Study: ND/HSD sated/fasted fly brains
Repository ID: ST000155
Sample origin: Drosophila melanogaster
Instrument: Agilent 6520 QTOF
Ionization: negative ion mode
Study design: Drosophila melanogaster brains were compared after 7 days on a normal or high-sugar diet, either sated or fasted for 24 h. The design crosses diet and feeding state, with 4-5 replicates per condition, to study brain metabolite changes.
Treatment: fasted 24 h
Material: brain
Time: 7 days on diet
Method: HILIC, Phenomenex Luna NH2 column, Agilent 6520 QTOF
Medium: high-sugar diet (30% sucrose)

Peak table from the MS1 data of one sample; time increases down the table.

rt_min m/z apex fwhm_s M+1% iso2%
20.43 137.024 9.4e2 16 - -
20.43 181.014 6.5e2 11 - -
20.44 428.836 1.4e3 15 44 -
20.46 212.910 1.0e3 18 - -
20.46 235.916 8.0e2 19 - -
20.46 358.876 7.4e2 5 - -
20.46 332.875 6.5e2 6 - -
20.48 257.923 1.2e3 36 - -
20.49 257.926 1.4e3 9 - -
20.49 173.077 8.8e2 9 - -
20.49 265.046 6.7e2 6 - -
20.51 408.880 8.0e2 13 - -
20.51 535.805 6.9e2 13 - -
20.53 259.921 9.5e2 25 - -
20.54 171.138 7.7e2 24 - -
20.54 174.051 7.1e2 11 - -
20.56 208.936 1.3e3 11 - -
20.58 283.265 7.0e2 32 - -
20.59 500.836 7.9e2 19 - -
20.61 518.004 1.4e3 11 - -
20.61 384.032 1.3e3 11 - -
20.61 450.835 6.4e2 23 - -
20.63 440.027 1.9e3 10 27 -
20.63 385.029 7.3e2 13 - -
20.63 116.927 7.2e2 18 - -
20.64 400.005 1.1e3 10 - -
20.64 401.994 8.1e2 10 - -
20.64 490.801 7.7e2 21 - -
20.66 595.980 8.7e2 12 36 -
20.68 350.860 1.3e3 8 - -
20.68 337.034 7.4e2 10 - -
20.69 441.874 6.5e2 9 - -
20.71 138.938 1.3e3 38 - -
20.71 374.854 9.3e2 18 - -
20.76 314.894 9.6e2 31 - -
20.76 1002.933 8.2e2 7 - -
20.76 494.939 7.8e2 84 - -
20.76 371.872 6.4e2 12 - -
20.78 330.901 1.5e3 67 - -
20.78 536.808 1.0e3 32 - -
20.78 458.831 7.5e2 19 - -
20.78 256.898 7.2e2 11 - -
20.78 208.067 7.0e2 5 - -
20.79 176.932 1.4e3 18 - -
20.79 150.937 1.3e3 45 - -
20.79 318.889 8.0e2 38 - -
20.81 415.871 6.4e2 12 - -
20.83 350.853 1.1e3 7 - -
20.83 354.855 1.0e3 31 - -
20.83 212.914 9.4e2 18 - -
20.83 364.888 7.2e2 7 - -
20.84 490.796 6.5e2 5 - -
20.88 594.772 8.5e2 22 - -
20.89 208.936 1.7e3 10 - -
20.89 330.899 1.2e3 7 - -
20.89 134.971 1.0e3 32 - -
20.91 176.980 1.1e3 39 - -
20.91 275.092 1.1e3 12 - -
20.91 198.954 8.7e2 28 - -
20.93 176.045 1.1e3 27 - -
20.93 260.919 1.0e3 67 - -
20.94 208.933 1.6e3 23 - -
20.94 254.906 9.4e2 5 - -
20.94 247.056 8.1e2 12 - -
20.96 255.233 1.3e3 106 - -
20.96 358.880 8.3e2 20 - -
20.96 186.992 7.1e2 7 - -
20.98 176.929 1.3e3 13 - -
20.98 214.914 1.2e3 7 - -
20.98 248.970 1.0e3 6 - -
20.98 171.140 6.9e2 6 - -
20.99 137.025 8.2e2 14 - -
20.99 181.014 8.1e2 9 - -
20.99 134.974 6.7e2 10 - -
21.01 439.876 9.0e2 35 - -
21.01 254.960 7.1e2 16 - -
21.03 458.826 7.5e2 17 - -
21.04 384.997 1.3e3 10 - -
21.04 143.108 1.0e3 29 - -
21.04 123.035 7.1e2 40 - -
21.04 399.858 6.8e2 17 - -
21.06 98.952 1.2e3 70 - -
21.06 416.871 1.0e3 35 - -
21.06 255.236 8.5e2 8 - -
21.06 374.855 7.7e2 9 - -
21.06 640.938 6.8e2 10 - -
21.08 369.021 1.8e3 10 - -
21.08 473.841 1.6e3 12 - -
21.08 173.109 7.7e2 6 - -
21.08 135.031 6.7e2 10 - -
21.09 658.949 1.2e3 10 48 -
21.09 407.004 1.2e3 9 - -
21.09 562.959 1.2e3 9 31 -
21.09 598.983 1.1e3 10 - -
21.09 386.030 7.2e2 21 - -
21.13 370.020 7.2e2 10 - -
21.13 401.992 7.0e2 7 - -
21.16 288.912 1.3e3 25 - -
21.16 350.857 9.5e2 32 - -
21.16 254.954 7.3e2 15 - -
21.16 176.979 7.1e2 6 - -
21.16 416.865 7.1e2 7 - -
21.18 208.071 9.9e2 17 - -
21.18 579.819 8.4e2 9 - -
21.21 318.887 1.3e3 27 - -
21.26 254.907 1.0e3 21 - -
21.26 248.972 8.0e2 16 - -
21.26 233.051 6.9e2 11 - -
21.26 983.999 6.4e2 40 - -
21.28 432.827 1.0e3 36 - -
21.28 176.045 7.9e2 20 - -
21.29 353.855 8.6e2 26 - -
21.31 196.907 1.1e3 9 - -
21.31 358.878 9.0e2 22 - -
21.31 432.831 8.9e2 13 - -
21.31 399.860 7.8e2 12 - -
21.31 601.321 7.8e2 11 40 -
21.31 122.967 7.7e2 19 - -
21.33 255.233 1.1e3 34 - -
21.33 416.869 9.2e2 8 - -
21.34 490.800 9.3e2 49 - -
21.36 306.078 1.2e3 24 - -
21.36 198.951 6.4e2 15 - -
21.36 329.033 6.4e2 7 - -
21.38 458.829 9.3e2 44 - -
21.38 137.027 8.1e2 15 - -
21.39 275.017 1.9e3 11 - -
21.39 380.906 9.8e2 100 - -
21.41 347.044 1.2e3 15 - -
21.41 371.869 1.0e3 48 - -
21.43 288.912 1.7e3 15 - -
21.43 354.854 1.0e3 42 - -
21.43 254.957 7.8e2 28 - -
21.46 288.909 2.0e3 18 - -
21.46 415.872 8.6e2 27 - -
21.46 380.902 7.4e2 9 - -
21.46 477.839 6.8e2 30 - -
21.48 374.855 8.6e2 23 - -
21.48 143.108 8.1e2 13 - -
21.48 314.892 7.3e2 12 - -
21.48 432.828 6.8e2 24 - -
21.49 252.926 1.5e3 8 - -
21.49 311.902 1.3e3 19 - -
21.49 552.817 1.2e3 56 - -
21.49 656.791 8.1e2 71 - -
21.49 235.918 7.1e2 23 - -
21.49 347.038 6.4e2 12 - -
21.51 212.912 1.1e3 52 - -
21.51 612.784 6.7e2 54 - -
21.53 364.889 1.1e3 36 - -
21.53 458.832 6.6e2 8 - -
21.54 594.776 1.2e3 55 - -
21.54 494.934 6.9e2 10 - -
21.54 612.780 6.6e2 13 - -
21.54 416.867 6.4e2 7 - -
21.56 533.811 1.1e3 46 - -
21.58 293.889 1.6e3 11 - -
21.58 196.904 1.1e3 23 - -
21.58 141.016 8.7e2 29 - -
21.58 248.971 7.7e2 55 - -
21.59 150.937 1.1e3 12 - -
21.61 379.911 7.4e2 15 - -
21.63 205.034 1.4e3 16 - -
21.63 233.045 7.0e2 9 - -
21.64 742.069 1.1e3 9 - -
21.64 161.020 8.4e2 14 - -
21.66 458.965 1.3e3 16 - -
21.66 205.037 1.2e3 16 - -
21.66 379.167 7.9e2 13 - -
21.68 152.046 1.4e3 11 - -
21.68 89.043 1.2e3 12 - -
21.68 416.100 8.5e2 16 - -
21.68 253.019 6.9e2 14 - -
21.69 198.955 1.2e3 23 - -
21.69 431.113 9.3e2 12 - -
21.69 71.033 8.1e2 10 - -
21.69 176.977 7.7e2 10 - -
21.69 252.922 7.6e2 9 - -
21.69 612.919 7.1e2 26 - -
21.69 219.022 6.9e2 10 - -
21.71 508.947 1.8e3 15 - -
21.71 90.020 1.4e3 12 - -
21.71 450.946 1.0e3 20 - -
21.71 586.924 7.8e2 15 - -
21.71 171.140 6.8e2 25 - -
21.74 455.970 2.0e3 18 - -
21.74 111.009 1.4e3 11 - -
21.74 260.921 9.2e2 7 - -
21.74 353.861 6.7e2 14 - -
21.76 373.972 1.2e3 10 - -
21.76 260.917 9.3e2 16 - -
21.76 353.854 8.0e2 13 - -
21.76 740.185 6.6e2 11 - -
21.76 536.943 6.6e2 17 - -
21.76 329.031 6.4e2 25 - -
21.78 371.973 1.1e3 15 - -
21.79 150.940 1.1e3 9 - -
21.79 416.867 7.7e2 8 - -
21.79 594.779 6.8e2 5 - -
21.79 499.844 6.6e2 34 - -
